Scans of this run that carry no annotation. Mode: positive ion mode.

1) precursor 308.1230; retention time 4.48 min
**mid** 145.0552; 209.0955; 250.9207; 174.9478; 185.1735; 281.1395; 236.1154; 261.9225; 120.9807; 252.9014; 253.1389; 182.0986; 193.1087; 210.0901; 211.0919; 240.0932; 265.0661; 252.0886; 208.0578; 266.1171; 278.0805; 165.0663; 238.0826; 209.1243; 83.9143; 220.9203; 279.0876; 188.0201
**high** 223.0623; 236.0715; 251.0955; 252.1400; 308.1275; 248.1569; 98.9743
**top** 280.1281

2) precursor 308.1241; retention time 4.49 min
**mid** 235.0771; 209.0782; 135.9912; 251.0931; 238.0822; 264.0582; 166.0676; 211.0832; 279.9122; 242.2693; 288.2621; 283.1517; 147.9921; 155.0825; 196.0812; 207.0756; 216.9416; 262.1286; 208.0721; 250.0830; 167.0694; 182.0959; 239.0958; 183.1021; 279.2101; 237.0803; 181.0633; 252.1391
**high** 308.1269; 210.0876; 223.0626; 223.0941; 281.1404; 279.0800; 236.0657
**top** 280.1335

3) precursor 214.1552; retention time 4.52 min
**mid** 209.0121; 167.0875; 173.1124; 173.1648; 141.0618; 172.1188; 187.0634; 107.0741; 184.1092; 133.0801; 158.0988; 154.0605; 185.1085; 186.0792; 199.1040; 203.0894; 128.0698; 155.0726; 172.8637
**high** 214.1566; 189.0724; 156.0767; 74.8970; 145.0864; 127.0492; 128.1058; 129.0719; 200.0995; 170.1035
**top** 171.1033

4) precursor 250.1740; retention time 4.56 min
**mid** 120.9479; 180.9938
**high** 234.8485; 121.0639; 208.9287; 183.0535; 197.9739; 149.0595; 149.1009; 180.9189; 216.8567; 106.0611; 115.9656; 222.1291; 232.1962; 132.9011; 234.9553; 151.0613; 107.0803
**top** 223.1329; 82.8873; 189.1628; 120.0801; 198.9300; 112.0490; 182.9323

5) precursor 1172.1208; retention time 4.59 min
**mid** 943.9933; 249.1456; 149.0181; 760.6908; 513.0005; 666.1492; 808.3796; 329.2249; 253.1325; 838.9566; 417.1136; 727.8410; 1063.2218; 746.0062; 857.6580; 948.8973; 781.7947; 958.8066; 413.2648; 467.8627; 627.7408; 446.1846; 943.8550; 848.6526; 943.3871; 969.8395; 671.6935; 1020.0809; 205.0826; 225.0427; 248.9885; 945.0012; 1166.1099
**high** 252.1300; 250.1845
**top** 251.1254

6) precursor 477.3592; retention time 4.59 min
**low** 333.8239; 154.1198; 252.7242; 232.9398
**mid** 266.1565; 132.8299; 389.9803; 251.1364; 210.1589; 167.1853; 300.9082; 268.1535; 252.1206; 267.1529; 238.1757; 279.9356; 252.1786; 280.8221; 289.1313; 342.8446; 238.1296; 217.8602; 261.0695; 301.8688; 309.8680; 145.0029; 193.0782; 227.0477; 115.9827; 421.2049; 59.9893; 301.1189; 412.0074
**high** 251.1767; 210.1300
**top** 250.1776

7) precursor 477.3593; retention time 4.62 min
**mid** 251.1759; 251.2171; 113.0816; 211.1260; 281.8638; 194.0918; 252.1265; 184.0188; 280.0393; 47.9709; 169.0848; 154.1198; 300.8806; 475.3232; 164.9282; 195.1359; 267.1994; 290.0120; 267.1594; 223.1120; 267.1116; 295.9364; 320.8354; 144.0740; 467.8929; 357.1314; 268.1633; 222.1142; 253.1230; 444.1521; 252.1803; 326.6946
**high** 266.1520; 251.1301; 210.1270
**top** 250.1781

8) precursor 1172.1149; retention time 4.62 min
**mid** 1000.5511; 351.9633; 104.8531; 91.9702; 873.5982; 252.1269; 250.1813; 660.8123; 50.9821; 294.1586; 63.8958; 181.1303; 994.8739; 242.9421; 394.2409; 955.3154; 882.6992; 931.3519; 1034.4474; 948.0024; 529.9080; 437.9989; 714.7286; 444.3618; 684.8497; 250.9270; 796.9775; 612.0937; 786.6664; 761.0698; 941.6030; 942.0306; 899.7227; 1027.0220
**high** 943.9955
**top** 251.1268

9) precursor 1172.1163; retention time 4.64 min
**mid** 107.1339; 842.7318; 253.1453; 629.7952; 816.8228; 387.8922; 944.0542; 567.7896; 804.6494; 944.9483; 205.8131; 275.1278; 250.1696; 120.9786; 346.2142; 494.8434; 744.1812; 287.1853; 730.8248; 367.2872; 312.0901; 743.2530; 841.6747; 642.7634; 823.6633; 1123.5564; 181.7954; 746.2840; 617.0678; 662.6865; 949.8300; 952.9119; 718.7254
**high** 943.9856; 252.1292
**top** 251.1237

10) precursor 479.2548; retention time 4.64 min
**mid** 249.7462; 252.1338; 299.9045; 127.0941; 291.1827; 173.0863; 252.1835; 345.0596; 61.9757; 291.1589; 176.2112; 309.1539; 403.1593; 266.1448; 256.9119; 354.0314; 383.1401; 237.1510; 249.1489; 305.1389; 345.2297; 429.2827; 175.1480; 253.0915; 250.2145; 184.1404; 202.1093; 118.9424; 153.0740; 285.1617; 247.1672; 79.8762; 345.1780
**high** 251.1792; 251.1228
**top** 250.1770

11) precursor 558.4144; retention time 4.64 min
**high** 251.0595; 354.0202; 295.8372; 390.2361; 469.2633; 286.1137; 382.4664
**top** 145.8258; 263.0190; 185.0165; 225.0996; 537.7307; 295.1598; 544.3697; 333.2061; 429.2786; 141.0228; 202.8286; 332.2585; 100.9884; 295.8681; 217.0531; 477.0086

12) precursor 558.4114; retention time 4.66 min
**high** 537.3751; 385.0396; 144.1625; 409.1198; 554.4372; 359.2561; 478.0479; 271.1540; 222.9991; 497.8363; 455.9453; 294.1552; 540.7764; 378.9709; 477.1780
**top** 359.9166; 248.9289; 331.2035; 347.1591; 311.0956; 505.6966; 333.1588; 405.6969; 308.1292; 446.7693; 219.0311; 329.0589; 440.9866; 444.3157; 164.9103; 172.0482; 159.1215; 175.1032; 487.3184; 220.9293; 171.0055

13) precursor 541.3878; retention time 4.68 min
**high** 396.8891; 330.9715; 238.0282; 322.0343; 370.7318; 250.1613; 215.9254; 447.8636
**top** 136.9795; 318.1315; 330.9244; 244.0664; 392.8666; 386.4614; 157.1242; 437.0786; 290.8700; 404.4949; 261.0726; 312.1460; 281.8598; 383.2254; 101.0203; 303.1496; 285.8071; 321.9022; 404.9794; 425.1888; 339.8915

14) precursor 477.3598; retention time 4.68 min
**mid** 377.2214; 294.1243; 346.9624; 164.0474; 317.0745; 300.8978; 100.9123; 327.2127; 333.1913; 320.8995; 196.1213; 413.2889; 268.1860; 179.9268; 337.0389; 222.1378; 429.2905; 284.1037; 475.3534; 159.1616; 253.1863; 286.2043; 252.1359; 372.9195; 429.2575; 475.3100; 405.8531; 88.9901; 292.8797; 284.1339; 251.1775; 248.0064; 237.1262; 248.9978; 239.9297
**top** 250.1771

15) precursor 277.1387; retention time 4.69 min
**mid** 167.8911
**high** 153.0689; 181.9213; 154.0629; 234.9505; 266.1364; 132.0739; 144.9257; 198.9303; 218.8572; 147.0831; 203.9383; 193.8755; 193.9143
**top** 216.9407; 189.0586; 101.9487; 120.0847; 143.0699

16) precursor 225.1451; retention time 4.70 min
**mid** 166.0985; 127.0749; 137.1357; 156.0798; 134.0716; 186.1200; 94.0703; 113.0583
**high** 149.0911; 171.1035; 101.9488; 168.0859; 107.0535; 111.9329; 137.0914; 72.9394; 116.9278; 157.9162; 95.1001; 97.0663; 109.0604; 141.9556; 196.1082; 107.0988; 165.1250; 180.0738; 121.1014; 109.0999; 105.0631; 131.0786; 138.0977
**top** 225.1480; 195.0947; 210.1262; 177.0887; 149.0587

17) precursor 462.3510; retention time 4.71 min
**high** 266.1561; 202.0866; 250.1803; 170.0412; 109.0646; 250.1457; 203.1433; 201.8574; 203.0242; 147.0976; 143.9260; 279.8991; 184.1808; 185.1112; 245.1498; 318.1175; 364.2836; 165.1174; 247.1265; 149.0182; 259.1275; 410.0987; 423.2254; 201.0241; 322.2239; 237.0988; 173.0889; 248.1288; 293.1082; 141.0724; 216.7951; 404.2830
**top** 219.1750; 363.2814; 362.2694; 233.1404

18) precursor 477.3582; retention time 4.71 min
**low** 201.1483; 346.8588
**mid** 197.0703; 252.1993; 102.0935; 74.9281; 247.1296; 182.9996; 380.8525; 208.0234; 249.1268; 165.0663; 221.1453; 406.2022; 277.0956; 355.9552; 252.1297; 287.1077; 334.1113; 252.1740; 304.1348; 252.9585; 248.0755; 251.8422; 286.1473; 475.2668; 250.7473; 257.2182; 252.2277; 252.0349; 253.0503
**high** 402.2325; 251.1787; 188.9110; 136.9749
**top** 250.1751

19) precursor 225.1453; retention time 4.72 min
**mid** 135.1131; 168.0761; 192.1254; 111.0463; 119.0880; 151.0785; 160.0772; 109.0634; 152.8894; 159.0827; 121.0618; 149.0658; 155.0685; 171.1069; 48.0647; 153.0494; 128.0620; 103.0511; 136.0495; 137.0985; 76.9261; 121.1016; 167.0691; 91.0601; 114.0276; 135.0443; 156.9722; 106.0735; 123.0800; 122.0668; 105.0666
**high** 177.0907; 149.0945
**top** 195.1012; 225.1458; 210.1255

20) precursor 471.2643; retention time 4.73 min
**low** 365.1582
**mid** 195.0610; 230.9454; 313.1988; 110.8702; 250.0830; 365.9535; 113.0668; 220.1019; 469.2549; 356.2822; 389.8707; 308.1435; 338.0597; 146.9554; 434.2915; 444.8071; 114.0999; 221.1396; 251.1259; 383.9355; 391.8421; 132.0787; 240.2662; 327.0836; 248.1666; 293.1220; 290.8161; 324.2245; 247.2331
**high** 247.1270
**top** 250.1784

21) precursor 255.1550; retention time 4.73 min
**mid** 208.0724
**high** 88.9809; 120.9567; 246.8983; 78.0685; 102.0835; 157.0969; 171.0942; 82.9834; 198.9442; 206.0017; 156.8899; 136.9168; 152.0587; 236.9366; 193.1504; 216.9360; 112.0848
**top** 109.1000; 101.9509; 185.1195; 141.9344

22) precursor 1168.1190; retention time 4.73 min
**high** 251.0881; 973.4887; 247.0704; 250.1837; 82.0396; 159.0890; 106.9486; 162.9939; 248.1321; 619.2158; 525.8614; 538.0264; 944.0436; 266.1303; 813.3284; 250.1207; 251.1153; 251.1271; 756.6457; 791.8115; 858.5861; 228.8149; 910.6644; 189.8067; 944.9539; 945.9454; 1010.8534; 220.8525; 749.6049; 797.8101; 1060.9980; 647.6021
**top** 943.9794; 265.1409; 247.1279; 1109.7823

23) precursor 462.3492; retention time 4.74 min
**mid** 185.0789; 203.1521; 228.8630; 364.2649; 357.2371
**high** 322.2332; 363.2692; 306.2074; 137.1615; 210.9042; 347.2224; 102.0894; 241.1062; 249.1497; 270.1919; 174.1144; 246.0765; 410.8491; 181.0153; 239.0799; 250.1720; 133.8782; 210.1201; 359.1960; 299.8185; 220.1720; 267.1834; 423.2135; 163.1185; 238.1422; 128.9454; 268.1864; 443.2679
**top** 362.2667; 219.1719; 266.1698

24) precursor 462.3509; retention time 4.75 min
**high** 361.3458; 243.0851; 268.9693; 346.2811; 167.0466; 48.9019; 220.1783; 163.1133; 243.9051; 267.1900; 128.1015; 219.1775; 306.2066; 102.8835; 177.0049; 388.2846; 184.1732; 389.2972; 203.1067; 265.1766; 210.1111; 262.1934; 326.8965; 359.3697; 260.8801; 404.7798; 116.1008; 403.9353; 150.9269; 406.2909; 193.0813
**top** 362.2728; 266.1725; 102.0909; 363.2686; 462.3514

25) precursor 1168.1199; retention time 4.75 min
**mid** 249.1490; 337.1126; 906.9024; 782.9760; 671.0961; 972.5515; 477.1307; 250.1774; 1023.3906
**high** 569.0333; 84.0311; 667.7127; 814.3337; 244.1041; 516.7679; 939.5226; 247.1705; 962.1142; 445.9203; 871.6942; 1028.4972; 281.0894; 824.0353; 943.9768; 253.8649; 163.2050; 803.9105; 383.1287; 739.8605; 986.7366; 1065.8403; 248.1290; 893.5968; 922.5479
**top** 251.1180; 247.1345

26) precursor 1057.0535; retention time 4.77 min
**mid** 900.6429; 447.7798; 942.7155; 654.6309; 754.7303; 808.6235; 945.0330; 789.9919; 949.9650; 659.6925; 706.5789; 1053.4386; 930.9515
**high** 617.7355; 765.7117; 137.0682; 136.0680; 845.3340; 856.2369; 687.6761; 133.9012; 944.9814; 156.9472; 704.7654; 971.9488; 801.6373; 604.7053; 523.7454; 945.8470; 924.0654; 944.0787; 718.4800; 813.6857; 835.6282; 899.0427
**top** 944.0066

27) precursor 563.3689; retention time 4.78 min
**mid** 382.0228; 295.1940; 561.6265
**high** 318.8458; 120.0848; 530.2245; 239.0983; 165.0715; 366.8906; 546.7733; 200.9480; 226.9399; 301.9209; 418.7741; 102.8653; 176.7850; 338.2645; 216.1246; 258.9706; 300.9153; 337.1050; 429.2744; 372.8545; 434.8058; 555.2017; 444.0726; 460.9701; 540.9257; 398.9461; 202.1064; 345.1484
**top** 561.3572; 563.3668; 350.2144; 313.2022; 408.8261

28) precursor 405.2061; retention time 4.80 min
**mid** 342.3436; 170.0438; 195.8762; 220.9233; 258.1576; 202.0588; 354.3834; 117.0705; 204.0736; 251.0878; 260.1538; 194.1057; 203.1121; 177.0974; 246.8762; 200.8407; 251.0184; 158.8329; 202.8767; 324.1704; 403.1991; 246.1730; 186.8974; 242.1176; 314.2032; 122.9679; 204.8148; 145.0528; 361.1978; 137.1637; 341.1588; 275.1640
**high** 183.0581; 271.9904; 201.0466
**top** 203.0651

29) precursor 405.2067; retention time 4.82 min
**low** 202.0586; 185.0489; 201.1454
**mid** 201.0497; 184.0728; 214.0490; 166.9152; 120.0586; 216.0572; 254.9027; 272.1546; 97.9867; 202.1007; 317.0675; 181.9429; 269.0474; 247.1296; 159.0588; 175.1137; 264.1337; 205.0801; 303.0944; 192.9483; 359.2448; 315.2379; 123.1225; 183.0319; 245.0688; 191.0261; 221.0121; 312.9872; 402.2166
**high** 183.0600; 204.0658
**top** 203.0659

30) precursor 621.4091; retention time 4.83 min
**low** 313.2091; 492.7732; 565.2311; 351.3251; 601.2300; 618.7745; 131.1378
**mid** 162.2045; 586.3549; 575.5750; 471.1881; 296.1316; 221.0802; 385.1763; 146.0686; 224.8935; 451.1638; 579.1716; 603.2474; 158.9709; 343.1027; 469.8065; 338.8943; 551.9373; 421.8384; 398.1830; 528.2782; 407.2218; 619.2401; 616.4398
**top** 621.4142

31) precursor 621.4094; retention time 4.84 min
**low** 283.9664; 309.1714; 393.8222; 352.7256; 359.0827; 128.1194; 569.3414; 426.9599; 446.9251; 424.7911; 555.8442; 612.0103; 526.3541; 412.9939; 486.8221
**mid** 261.1661; 425.2794; 532.3256; 535.9551; 522.1978; 296.1625; 590.2993; 252.8699; 381.8710; 115.0800; 445.2729; 203.0611; 391.8931; 617.9778; 430.3596; 609.8604; 619.8644; 609.6637; 612.5717; 211.0631
**top** 621.4155

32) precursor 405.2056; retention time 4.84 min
**mid** 185.0679; 201.0511; 205.0685; 215.1279; 171.1279; 308.2132; 228.1167; 261.2047; 163.0548; 204.0705; 184.0655; 224.8458; 357.0639; 327.9979; 202.0498; 329.9875; 295.1940; 143.0462; 183.2232; 267.1670; 372.9698; 185.1194; 358.1027; 89.9070; 204.1688; 261.8807; 139.1852; 150.1283; 274.0954; 164.1572; 172.0483; 183.0266; 202.1064; 316.7771
**high** 183.0598
**top** 203.0659

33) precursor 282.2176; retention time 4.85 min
**high** 196.1087; 213.0108; 162.0372; 168.0796; 114.0892; 183.1078; 184.1106; 144.0813; 167.0718; 262.2448; 256.8864; 119.0879; 128.0158; 132.0809; 182.0963; 216.0514; 142.0766; 199.1213; 185.1979; 198.1363; 120.0455; 131.0695; 260.0736; 200.1390; 116.9709; 167.9145; 211.1142; 241.8885; 261.1339; 196.8161; 224.1420; 181.0894
**top** 282.2170; 197.1181; 210.1297; 86.1166

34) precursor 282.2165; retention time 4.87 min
**low** 58.0216; 129.9054; 215.2563
**mid** 181.0875; 106.0898; 236.1282; 230.8878
**high** 197.1199; 196.1076; 184.1150; 168.0770; 180.8706; 182.0960; 229.1159; 233.8490; 114.0892; 212.1517; 195.1053; 240.0563; 130.0665; 197.1485; 233.0826; 243.0849; 205.2623; 250.8608; 216.0982; 151.8893; 226.1399; 211.1209; 210.1278
**top** 282.2156

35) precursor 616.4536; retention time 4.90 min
**high** 506.7130; 161.1490; 428.8494; 494.2719; 506.7936; 340.8279; 454.9172
**top** 257.7834; 280.9589; 401.6657; 392.8193; 565.8557; 357.9781; 471.1188; 522.8025; 375.7500; 370.2874; 374.8130; 314.8420; 378.0530; 435.8561; 500.8250; 203.0695; 216.1273; 336.8088; 451.2101; 611.3354; 276.8934; 381.3031; 153.9073; 291.1349; 313.0258; 360.8422; 293.1557; 505.3384; 373.3078

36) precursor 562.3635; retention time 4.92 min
**mid** 186.1281
**high** 328.9686; 342.9442; 240.1426; 483.2188; 250.1173; 256.9278; 363.2775; 295.7652; 368.7915; 179.1322; 305.2118; 398.1075; 418.8268; 252.8888; 282.9576; 363.3041; 443.8669; 337.1158; 238.9473; 278.9076; 545.3218; 427.0749; 219.1748; 282.0343
**top** 123.1180; 362.2670; 341.8172; 230.9119; 266.1726; 190.9985; 321.1314; 217.9249; 388.2763; 303.0631; 363.1789

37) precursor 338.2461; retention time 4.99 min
**high** 190.1440; 48.9449; 223.0704; 251.0594; 117.0527; 202.1601; 208.1161; 211.1266; 225.0726; 151.0417; 129.1374; 134.0278; 146.0975; 193.0953; 203.0837; 116.0578; 278.1269; 321.2450; 323.2249; 227.0507; 66.8878; 177.0374; 178.0655; 196.0266; 235.0772; 242.0061; 275.0451; 192.0838; 282.8772; 306.2175; 133.0824
**top** 320.2352; 166.0644; 149.0436; 278.1889; 165.0592

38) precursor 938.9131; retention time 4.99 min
**high** 158.9608; 180.9803; 804.4394; 333.1550; 644.7275; 336.9331; 498.9221; 498.8966; 231.0480; 542.7962; 504.9001; 817.0271; 226.2566; 420.8624; 505.9248; 173.0391; 355.3207; 594.7467; 501.9253; 563.1271; 493.8650; 282.1178; 494.8297; 603.8242; 530.7559; 697.5024; 512.7752; 560.7774; 663.8036; 663.6754; 477.7911; 797.8204; 813.8782
**top** 502.9151; 500.9154; 635.2461

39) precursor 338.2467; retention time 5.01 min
**mid** 133.0869; 237.0742; 192.0783; 265.9709; 144.0791
**high** 150.0477; 149.0428; 278.1800; 277.1022; 209.1099; 316.3272; 279.2035; 115.0533; 260.9280; 273.0056; 105.0780; 232.8577; 123.0209; 76.9138; 147.0203; 178.0602; 116.0595; 305.2061; 318.0074; 124.0473; 166.0655; 169.0175; 223.0704; 165.0611; 174.8978; 136.0400; 151.0612; 321.2397; 278.2033
**top** 320.2402; 208.1106

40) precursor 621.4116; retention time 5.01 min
**mid** 132.9906; 454.7814; 503.3047; 541.7719; 475.0281; 595.8831; 504.9806; 619.3390; 388.1273; 508.0850; 242.1547; 493.2769; 391.0659; 523.1349; 305.0901; 282.8772; 342.8704; 420.2414; 618.6754; 370.7396; 194.2055
**high** 619.4051; 551.6333; 191.1361; 311.1026; 385.8054; 325.9359; 373.0618; 423.1802; 169.0020; 315.1051; 252.9679; 316.1006; 349.8641; 365.1692
**top** 621.4140

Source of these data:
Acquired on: maXis
Run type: standard
Dose: 10 µM
Extract: methanol
Title: NIH Pharmacologically Active Library
